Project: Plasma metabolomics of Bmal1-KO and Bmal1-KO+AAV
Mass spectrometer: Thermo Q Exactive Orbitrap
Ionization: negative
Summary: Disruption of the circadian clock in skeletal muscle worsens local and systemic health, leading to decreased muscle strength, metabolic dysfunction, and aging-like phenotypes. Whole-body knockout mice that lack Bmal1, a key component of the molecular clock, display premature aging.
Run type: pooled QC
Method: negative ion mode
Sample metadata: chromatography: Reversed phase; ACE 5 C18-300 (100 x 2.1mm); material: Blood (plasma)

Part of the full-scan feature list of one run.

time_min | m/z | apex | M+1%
0.67 | 354.991 | 7.4e4 | -
0.67 | 258.998 | 7.2e4 | -
0.67 | 407.005 | 7.0e4 | -
0.67 | 369.148 | 5.9e4 | -
0.67 | 523.000 | 5.5e4 | -
0.67 | 767.045 | 5.0e4 | -
0.67 | 483.028 | 4.8e4 | -
0.67 | 198.022 | 4.3e4 | -
0.67 | 214.997 | 1.7e5 | -
0.67 | 199.023 | 1.5e5 | -
0.67 | 282.984 | 1.2e5 | -
0.67 | 556.949 | 1.2e5 | -
0.67 | 419.974 | 1.0e5 | -
0.67 | 829.097 | 9.3e4 | -
0.67 | 885.006 | 8.3e4 | -
0.67 | 734.058 | 8.0e4 | -
0.67 | 878.063 | 6.6e4 | -
0.67 | 774.536 | 6.4e4 | 111
0.67 | 676.951 | 6.1e4 | -
0.67 | 920.043 | 6.1e4 | -
0.67 | 599.086 | 6.0e4 | -
0.67 | 780.978 | 5.9e4 | -
0.67 | 487.962 | 4.8e4 | -
0.67 | 809.030 | 4.6e4 | -
0.67 | 740.041 | 4.5e4 | -
0.67 | 667.073 | 4.4e4 | -
0.68 | 817.017 | 1.5e5 | -
0.68 | 591.988 | 1.5e5 | -
0.68 | 869.031 | 1.4e5 | -
0.68 | 750.575 | 1.3e5 | -
0.68 | 316.947 | 1.3e5 | -
0.68 | 299.973 | 1.3e5 | -
0.68 | 436.948 | 1.2e5 | -
0.68 | 811.077 | 1.2e5 | -
0.68 | 716.582 | 1.1e5 | -
0.68 | 758.063 | 8.8e4 | -
0.68 | 715.083 | 8.3e4 | -
0.68 | 711.989 | 8.1e4 | -
0.68 | 731.056 | 7.8e4 | -
0.68 | 767.098 | 7.6e4 | -
